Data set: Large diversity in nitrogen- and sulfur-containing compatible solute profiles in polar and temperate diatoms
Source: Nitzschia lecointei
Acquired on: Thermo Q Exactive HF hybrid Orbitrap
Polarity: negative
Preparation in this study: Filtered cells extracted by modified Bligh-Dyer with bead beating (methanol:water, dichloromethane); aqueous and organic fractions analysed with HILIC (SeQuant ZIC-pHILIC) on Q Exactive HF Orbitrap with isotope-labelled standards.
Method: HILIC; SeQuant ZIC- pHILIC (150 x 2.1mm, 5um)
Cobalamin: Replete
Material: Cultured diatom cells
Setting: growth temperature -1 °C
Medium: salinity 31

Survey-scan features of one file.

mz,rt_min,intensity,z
277.145,1.99,2.5e5,-
199.134,1.99,2.3e5,-
355.189,1.99,1.0e5,-
211.134,1.99,1.0e5,-
335.214,2.00,3.7e5,-
127.112,2.00,1.3e5,-
227.129,2.00,9.2e4,-
60.967,2.02,7.0e5,-
112.984,2.02,4.3e5,-
227.452,2.02,1.9e5,-
283.156,2.02,1.5e5,-
356.250,2.03,3.6e5,-
61.027,2.03,2.9e5,-
112.998,2.03,2.0e5,-
118.926,2.03,1.5e5,-
283.637,2.03,1.3e5,-
185.118,2.03,1.0e5,-
213.074,2.05,3.0e5,-
607.244,2.05,2.2e5,-
84.008,2.05,2.0e5,-
60.975,2.05,1.3e5,-
88.039,2.05,1.3e5,-
295.155,2.06,3.8e5,-
195.102,2.06,3.3e5,-
141.091,2.06,2.6e5,-
251.129,2.06,2.3e5,-
155.070,2.06,1.4e5,-
379.176,2.06,1.2e5,-
372.245,2.06,9.1e4,-
233.118,2.08,2.4e5,-
60.973,2.08,1.3e5,-
210.059,2.09,3.8e5,-
145.086,2.11,2.6e5,-
155.107,2.11,1.7e5,-
96.008,2.11,1.6e5,-
117.018,2.11,1.4e5,-
227.450,2.13,2.1e5,-
137.023,2.13,1.9e5,-
60.967,2.14,5.0e5,-
60.979,2.16,2.6e5,-
428.193,2.16,1.3e5,-
89.023,2.16,1.1e5,-
129.055,2.17,3.8e5,-
381.192,2.17,3.5e5,-
181.086,2.17,2.6e5,-
179.034,2.17,1.9e5,-
623.238,2.17,1.4e5,-
115.039,2.17,9.7e4,-
124.051,2.19,8.0e4,-
242.176,2.20,2.5e5,-
227.453,2.20,1.8e5,-
239.129,2.20,1.0e5,-
61.998,2.22,1.6e5,-
89.042,2.22,1.2e5,-
383.096,2.23,4.3e5,-
157.051,2.23,2.7e5,-
163.062,2.23,1.9e5,-
147.067,2.23,1.6e5,-
159.067,2.23,1.5e5,-
120.056,2.25,5.3e5,-
171.102,2.25,4.8e5,-
130.040,2.25,3.5e5,-
105.045,2.25,3.3e5,-
171.067,2.25,3.2e5,-
143.107,2.25,3.0e5,-
169.086,2.25,2.2e5,-
118.040,2.25,2.2e5,-
148.051,2.25,1.8e5,-
138.019,2.25,1.6e5,-
146.024,2.25,1.1e5,-
154.086,2.26,1.9e5,-
109.941,2.26,1.3e5,-
637.264,2.28,2.8e5,-
61.010,2.28,1.4e5,-
87.008,2.28,9.8e4,-
169.098,2.28,8.9e4,-
100.039,2.29,1.2e5,-
187.133,2.29,8.8e4,-
128.034,2.31,2.0e5,-
149.060,2.31,1.4e5,-
167.071,2.31,9.2e4,-
60.967,2.32,6.2e5,-
169.008,2.32,3.0e5,-
323.150,2.32,1.3e5,-
99.925,2.32,1.0e5,-
318.102,2.34,4.0e5,-
131.070,2.34,3.4e5,-
164.035,2.34,1.7e5,-
159.102,2.36,1.0e5,-
163.076,2.37,3.6e5,-
135.044,2.37,3.6e5,-
383.208,2.37,3.3e5,-
214.080,2.37,2.3e5,-
60.973,2.39,1.8e5,-
118.040,2.39,1.5e5,-
150.066,2.39,1.5e5,-
330.204,2.39,8.6e4,-
137.035,2.39,7.6e4,-
65.013,2.40,7.0e5,-
92.024,2.40,4.0e5,-
130.040,2.40,1.8e5,-
131.035,2.40,1.3e5,-
115.039,2.42,4.7e5,-
183.102,2.42,4.0e5,-
163.062,2.42,1.9e5,-
305.140,2.42,1.8e5,-
72.008,2.42,1.7e5,-
155.071,2.43,6.3e5,-
61.027,2.43,2.8e5,-
109.065,2.43,2.3e5,-
157.086,2.43,1.8e5,-
60.974,2.43,1.5e5,-
61.010,2.43,1.4e5,-
283.637,2.43,1.2e5,-
199.134,2.43,8.5e4,-
211.097,2.45,2.3e5,-
213.074,2.45,2.3e5,-
157.051,2.45,1.0e5,-
349.202,2.46,4.9e5,-
61.002,2.46,4.0e5,-
149.096,2.48,4.9e5,-
227.201,2.48,1.4e5,-
167.087,2.49,1.9e5,-
194.090,2.49,1.1e5,-
173.118,2.53,4.2e5,-
269.140,2.53,1.8e5,-
214.080,2.54,2.1e5,-
60.978,2.56,1.7e5,-
60.979,2.57,2.6e5,-
61.004,2.57,1.7e5,-
167.057,2.57,1.3e5,-
265.158,2.59,1.3e5,-
60.957,2.60,3.1e5,-
130.040,2.60,1.8e5,-
238.128,2.60,1.1e5,-
193.066,2.62,2.7e5,-
171.023,2.62,1.6e5,-
61.115,2.63,4.9e5,-
239.140,2.63,1.2e5,-
88.003,2.63,1.1e5,-
73.028,2.65,1.5e5,-
140.009,2.66,5.4e5,-
61.010,2.66,1.2e5,-
351.218,2.68,4.9e5,-
307.155,2.68,4.8e5,-
312.171,2.68,4.3e5,-
92.020,2.68,3.1e5,-
61.027,2.68,2.3e5,-
417.236,2.68,2.3e5,-
141.055,2.68,2.2e5,-
169.086,2.68,1.8e5,-
99.019,2.68,1.4e5,-
118.040,2.69,6.3e5,-
209.094,2.69,5.8e5,-
68.013,2.69,5.7e5,-
130.040,2.69,5.1e5,-
123.055,2.69,4.9e5,-
159.102,2.69,4.7e5,-
138.066,2.69,4.7e5,-
110.035,2.69,4.6e5,-
249.970,2.69,4.3e5,-
163.076,2.69,4.2e5,-
105.045,2.69,3.9e5,-
117.055,2.69,3.5e5,-
143.070,2.69,3.3e5,-
199.097,2.69,3.0e5,-
381.192,2.69,2.9e5,-
397.187,2.69,2.7e5,-
383.208,2.69,2.3e5,-
187.097,2.69,2.2e5,-
99.044,2.69,1.6e5,-
65.997,2.69,1.5e5,-
169.098,2.69,1.2e5,-
323.150,2.71,5.2e5,-
337.906,2.74,4.6e5,-
134.894,2.74,1.4e5,-
89.023,2.74,1.3e5,-
61.115,2.76,4.2e5,-
98.024,2.76,4.2e5,-
61.027,2.76,3.0e5,-
164.035,2.76,1.9e5,-
74.993,2.76,1.8e5,-
167.057,2.79,1.3e5,-
194.905,2.80,3.8e5,-
60.974,2.83,1.7e5,-
100.984,2.83,1.5e5,-
165.019,2.83,1.5e5,-
194.076,2.83,1.1e5,-
101.023,2.85,8.5e4,-
168.059,2.88,1.5e5,-
146.024,2.88,9.8e4,-
172.061,2.90,5.3e5,-
120.056,2.90,4.6e5,-
145.051,2.90,4.1e5,-
130.040,2.90,3.7e5,-
105.045,2.90,3.5e5,-
133.051,2.90,2.2e5,-
148.051,2.90,2.1e5,-
171.102,2.90,1.2e5,-
60.979,2.91,2.5e5,-
